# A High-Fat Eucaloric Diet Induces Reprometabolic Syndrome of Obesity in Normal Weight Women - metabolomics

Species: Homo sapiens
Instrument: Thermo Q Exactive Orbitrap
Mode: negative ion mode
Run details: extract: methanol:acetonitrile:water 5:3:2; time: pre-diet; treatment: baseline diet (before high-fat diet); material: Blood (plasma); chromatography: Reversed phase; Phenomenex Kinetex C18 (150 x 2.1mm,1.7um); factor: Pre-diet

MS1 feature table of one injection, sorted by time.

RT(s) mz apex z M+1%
113 289.084 1.0e5 - -
113 119.024 1.0e5 - -
113 268.072 9.9e4 - -
113 271.229 9.5e4 - -
113 80.024 9.0e4 - -
113 65.141 8.8e4 - -
113 134.024 8.6e4 - -
113 249.116 8.3e4 - -
113 192.077 8.2e4 - -
113 142.040 7.2e4 - -
113 507.157 6.2e4 - -
113 211.025 6.1e4 - -
113 119.060 5.4e4 - -
113 99.007 5.4e4 - -
113 450.994 5.2e4 - -
113 337.009 4.5e4 - -
113 281.089 3.2e5 - -
113 222.066 2.6e5 - -
113 375.053 2.6e5 - -
113 367.087 2.1e5 - -
113 215.165 2.1e5 - -
113 780.417 1.7e5 1 36
113 517.270 1.4e5 - -
113 209.004 1.2e5 - -
113 315.182 1.1e5 - -
113 489.148 1.1e5 - -
113 279.049 9.4e4 - -
113 378.996 8.7e4 - -
113 526.316 8.3e4 - -
113 289.077 8.2e4 - -
113 369.045 8.0e4 - -
113 303.073 7.7e4 - -
113 734.412 7.5e4 - -
113 571.096 7.3e4 - -
113 383.061 6.8e4 - -
113 358.014 6.7e4 - -
113 304.071 6.5e4 - -
113 409.236 6.3e4 - -
113 563.076 6.3e4 - -
113 282.084 6.1e4 - -
113 137.023 5.9e4 - -
113 66.643 5.4e4 - -
113 171.019 3.9e4 - -
113 297.065 2.5e5 - -
113 619.290 2.4e5 1 23
113 248.080 2.0e5 2 44
113 595.289 1.4e5 - -
113 185.154 1.2e5 - -
113 583.257 1.0e5 - -
113 219.041 9.6e4 - -
113 243.078 9.4e4 - -
113 694.431 5.9e4 - -
114 182.988 1.7e5 - -
114 321.174 8.3e4 - -
114 323.170 4.5e4 - -
114 255.160 6.0e4 - -
114 375.043 4.8e4 - -
114 131.070 4.8e4 - -
114 136.990 4.7e4 - -
114 279.164 3.5e5 - -
114 551.254 2.6e5 - -
114 211.046 2.2e5 - -
114 512.299 1.3e5 - -
114 142.050 7.9e4 - -
114 202.073 7.2e4 - -
114 183.012 5.9e4 - -
114 156.998 5.5e4 - -
114 108.005 4.8e4 - -
114 122.023 4.3e4 - -
114 187.097 4.2e4 - -
114 232.925 4.2e4 - -
115 243.160 2.3e5 1 19
115 71.012 1.9e5 - -
115 99.924 1.7e5 - -
115 116.923 1.4e5 - -
115 135.894 1.4e5 - -
115 166.040 1.2e5 - -
115 435.203 8.3e4 - -
115 241.039 8.1e4 - -
115 378.242 7.3e4 - -
115 132.899 6.4e4 - -
115 205.073 6.1e4 - -
115 156.920 6.0e4 - -
115 141.985 5.5e4 - -
115 149.060 5.3e4 - -
115 189.058 4.4e4 - -
115 136.890 3.7e5 - -
115 138.019 3.0e5 - -
115 162.099 2.0e5 - -
115 452.279 2.0e5 - -
115 253.094 1.7e5 - -
115 223.028 1.5e5 - -
115 116.931 9.9e4 - -
115 297.244 8.8e4 - -
115 479.284 8.8e4 - -
115 421.187 8.0e4 - -
115 92.839 8.0e4 - -
115 299.260 7.9e4 - -
115 638.368 6.3e4 - -
115 184.949 5.3e4 - -
115 530.302 4.5e4 - -
115 137.891 4.1e4 - -
115 261.026 6.5e4 - -
115 624.314 6.1e4 - -
115 127.075 5.5e4 - -
115 857.676 4.4e4 - -
116 556.326 3.1e5 1 32
116 172.040 2.0e5 - -
116 397.227 1.6e5 - -
116 612.262 9.2e4 - -
116 636.351 7.3e4 - -
116 230.955 3.8e4 - -
116 421.227 3.2e5 1 27
116 156.066 1.4e5 - -
116 323.190 1.1e5 - -
116 305.033 8.0e4 - -
116 101.932 5.1e4 - -
116 277.148 4.5e4 - -
116 349.205 4.4e4 - -
116 305.216 1.8e5 - -
116 115.919 1.5e5 - -
116 313.115 1.3e5 - -
116 201.149 1.3e5 - -
116 597.305 1.1e5 - -
116 393.172 7.8e4 - -
116 524.300 6.2e4 - -
117 608.320 3.0e5 1 27
117 720.898 1.4e5 - -
117 622.335 1.2e5 - -
117 480.310 1.2e5 - -
117 151.039 1.1e5 - -
117 183.102 7.5e4 - -
117 166.993 5.9e4 - -
117 205.107 5.4e4 - -
117 694.431 4.3e4 - -
117 100.932 3.7e5 - -
117 500.279 1.4e5 - -
117 588.331 8.8e4 - -
117 762.586 7.5e4 - -
117 238.098 6.8e4 - -
117 367.216 6.2e4 - -
117 449.130 5.0e4 - -
117 329.197 4.9e4 - -
117 832.513 4.1e4 - -
117 165.091 2.6e5 - -
117 407.208 1.3e5 - -
117 760.514 1.0e5 - -
117 115.006 7.6e4 - -
117 602.347 7.3e4 - -
117 303.200 5.3e4 - -
118 856.512 2.5e5 1 64
118 337.206 1.9e5 - -
118 307.195 1.2e5 - -
118 804.575 8.2e4 - -
118 650.368 5.1e4 - -
118 253.145 4.4e4 - -
118 538.352 4.0e4 - -
118 297.120 3.6e5 - -
118 92.727 2.5e5 - -
118 778.561 2.0e5 - -
118 747.567 1.8e5 - -
118 92.839 1.3e5 - -
118 92.726 9.1e4 - -
118 544.266 7.2e4 - -
118 375.258 6.4e4 - -
118 295.086 6.1e4 - -
118 150.001 3.4e5 - -
118 208.105 2.3e5 1 22
118 199.133 1.9e5 - -
118 811.534 1.8e5 - -
118 837.540 1.7e5 - -
118 161.035 1.6e5 - -
118 761.582 1.4e5 - -
118 163.096 1.4e5 - -
118 885.551 1.1e5 - -
118 381.232 8.7e4 - -
118 343.071 6.6e4 - -
118 353.217 6.0e4 - -
118 666.400 5.6e4 - -
118 284.104 5.5e4 - -
118 112.986 4.0e4 - -
119 748.569 7.9e4 - -
119 357.087 5.4e4 - -
119 294.179 5.2e4 - -
119 283.192 2.4e5 1 19
119 152.034 1.6e5 - -
119 277.145 1.3e5 - -
119 524.279 1.1e5 - -
119 321.211 8.4e4 - -
119 417.232 8.1e4 - -
119 105.018 8.0e4 - -
119 580.328 7.4e4 - -
119 169.086 7.1e4 - -
119 590.347 6.1e4 - -
119 506.325 5.9e4 - -
119 604.363 5.0e4 - -
119 761.518 4.7e4 - -
119 808.512 4.2e4 - -
119 524.336 3.9e4 - -
120 810.530 3.7e5 - -
120 257.176 2.5e5 - -
120 802.561 2.4e5 - -
120 419.248 1.5e5 - -
120 211.127 1.2e5 - -
120 779.564 9.6e4 - -
120 632.319 9.6e4 - -
120 433.263 9.2e4 - -
120 453.286 9.0e4 - -
120 335.223 7.7e4 - -
120 373.242 7.2e4 - -
120 467.302 6.4e4 - -
120 646.335 6.3e4 - -
120 419.230 6.2e4 - -
120 812.540 6.1e4 - -
120 371.084 4.6e4 - -
120 311.014 4.5e4 - -
120 826.561 4.1e4 - -
120 417.341 3.6e4 - -
120 473.283 2.0e5 - -
120 199.170 1.8e5 - -
120 528.274 7.8e4 - -
120 225.113 6.2e4 - -
120 235.101 5.3e4 - -
120 861.550 4.7e4 - -
120 197.118 4.0e4 - -
120 137.023 3.6e4 - -
120 478.295 3.1e5 - -
120 524.148 1.1e5 1 36
120 299.198 7.2e4 - -
120 886.554 5.6e4 - -
121 73.028 2.3e5 - -
121 270.208 1.8e5 - -
121 192.077 4.8e4 - -
121 127.014 4.3e4 - -
121 343.213 1.3e5 - -
121 215.010 9.2e4 - -
121 497.129 8.0e4 - -
121 305.180 6.3e4 - -
121 281.176 5.1e4 - -
121 479.298 1.0e5 - -
121 265.181 9.7e4 - -
122 215.165 2.9e5 1 13
122 209.118 1.7e5 - -
122 167.107 1.4e5 - -
122 599.321 9.0e4 - -
122 269.176 8.3e4 - -
122 268.192 5.5e4 - -
122 158.046 4.7e4 - -
122 204.089 4.5e4 - -
122 214.073 3.9e4 - -
122 111.044 3.5e4 - -
122 257.133 5.3e4 - -
122 315.058 5.2e4 - -
122 504.311 4.2e4 - -
122 281.140 3.6e4 - -
123 144.922 2.4e5 - -
123 297.047 2.4e5 - -
123 248.961 8.2e4 - -
123 447.276 7.4e4 - -
123 371.226 6.1e4 - -
123 157.900 5.3e4 - -
123 431.247 5.1e4 - -
123 582.378 3.8e5 - -
123 503.109 2.7e5 1 36
123 215.051 2.2e5 - -
123 153.091 1.7e5 - -
123 612.331 1.0e5 1 41
123 626.347 9.0e4 - -
123 507.158 7.0e4 - -
123 521.119 6.4e4 - -
123 319.195 6.1e4 - -
123 125.096 5.9e4 - -
123 174.067 4.2e4 - -
123 552.332 6.2e4 - -
124 451.307 1.2e5 - -
124 437.291 1.1e5 - -
124 538.316 6.4e4 - -
124 311.118 1.2e5 - -
124 291.162 5.9e4 - -
124 739.513 4.3e4 - -
124 297.280 4.2e4 - -
124 225.149 3.9e4 - -
124 91.021 8.6e4 - -
124 160.935 6.1e4 - -
125 224.027 2.5e5 - -
125 285.066 2.1e5 - -
125 213.149 2.0e5 - -
125 225.025 1.6e5 - -
125 569.366 1.5e5 - -
125 583.382 1.4e5 - -
125 435.279 9.3e4 - -
125 102.955 9.2e4 - -
125 299.187 7.7e4 - -
125 272.187 7.1e4 - -
125 226.181 6.9e4 - -
125 262.976 6.5e4 - -
125 112.986 5.4e4 - -
125 237.150 5.0e4 - -
125 840.577 4.5e4 - -
125 185.118 4.4e4 - -
125 168.989 4.3e4 - -
125 286.203 1.8e5 - -
125 422.150 4.1e4 - -
125 371.139 2.7e5 - -
125 271.192 1.4e5 - -
125 404.256 9.1e4 - -
125 295.192 7.2e4 - -
125 391.234 4.1e4 - -
126 566.348 2.6e5 1 40
126 447.172 2.4e5 - -
126 164.950 7.0e4 - -
126 446.140 5.5e4 - -
126 436.283 5.5e4 - -
126 580.363 2.9e5 1 35
126 155.107 9.2e4 - -
126 422.257 8.3e4 - -
126 389.237 4.8e4 - -
126 331.192 4.5e4 - -
126 365.141 4.2e4 - -
126 282.208 3.0e5 - -
126 359.263 2.6e5 1 21
126 277.145 1.7e5 - -
126 421.263 1.4e5 - -
126 357.247 1.3e5 - -
126 509.331 1.2e5 - -
126 365.183 1.2e5 - -
126 501.111 1.1e5 1 42
126 368.163 1.1e5 - -
126 497.168 7.3e4 - -
126 367.199 6.9e4 - -
126 587.239 6.0e4 - -
126 372.140 5.5e4 - -
126 347.226 5.0e4 - -
126 197.191 4.8e4 - -
126 325.202 4.2e4 - -
127 185.083 3.3e5 - -
127 189.078 2.9e5 - -
127 183.067 2.5e5 - -
127 187.062 2.3e5 - -
127 131.043 1.2e5 - -
127 211.073 9.5e4 - -
127 179.057 9.2e4 - -
127 193.073 8.4e4 - -
127 115.014 6.2e4 - -
127 176.046 5.8e4 - -
127 126.030 5.2e4 - -
127 219.102 9.4e4 - -
127 283.211 5.2e4 - -
128 385.171 1.4e5 - -
128 803.565 1.2e5 - -
128 448.169 1.2e5 - -
128 191.107 9.3e4 - -
128 87.839 8.9e4 - -
128 353.184 7.9e4 - -
128 333.210 6.5e4 - -
128 207.139 6.4e4 - -
128 319.177 5.7e4 - -
128 740.524 4.3e4 - -
128 414.169 4.6e4 - -
129 211.134 2.9e5 - -
129 738.509 9.2e4 - -
129 371.066 7.1e4 - -
129 833.519 4.5e4 - -
129 395.240 4.2e4 - -
129 417.268 2.9e5 1 28
129 468.191 2.6e5 1 34
129 816.578 2.4e5 - -
129 433.152 1.7e5 - -
129 764.524 1.2e5 - -
129 491.144 1.1e5 - -
129 746.514 9.6e4 - -
129 742.540 9.5e4 - -
129 716.525 8.6e4 - -
129 828.577 8.1e4 - -
129 297.207 8.0e4 - -
129 405.250 7.5e4 - -
129 213.186 7.2e4 - -
129 327.218 7.1e4 - -
129 859.532 5.7e4 - -
129 229.181 3.1e5 - -
129 792.578 1.8e5 - -
129 425.131 1.3e5 - -
129 463.329 1.1e5 - -
129 614.359 5.4e4 - -
129 598.371 4.6e4 - -
130 225.111 1.5e5 - -
130 487.419 1.1e5 - -
130 389.257 5.9e4 - -
130 283.110 5.0e4 - -
130 285.207 2.4e5 - -
130 309.208 1.9e5 - -
130 371.245 1.0e5 - -
130 158.975 4.9e4 - -
130 431.177 1.6e5 - -
130 339.236 8.8e4 - -
130 434.154 5.0e4 - -
131 481.266 8.9e4 - -
131 842.592 8.7e4 - -
131 430.871 7.9e4 - -
131 216.089 2.7e5 - -
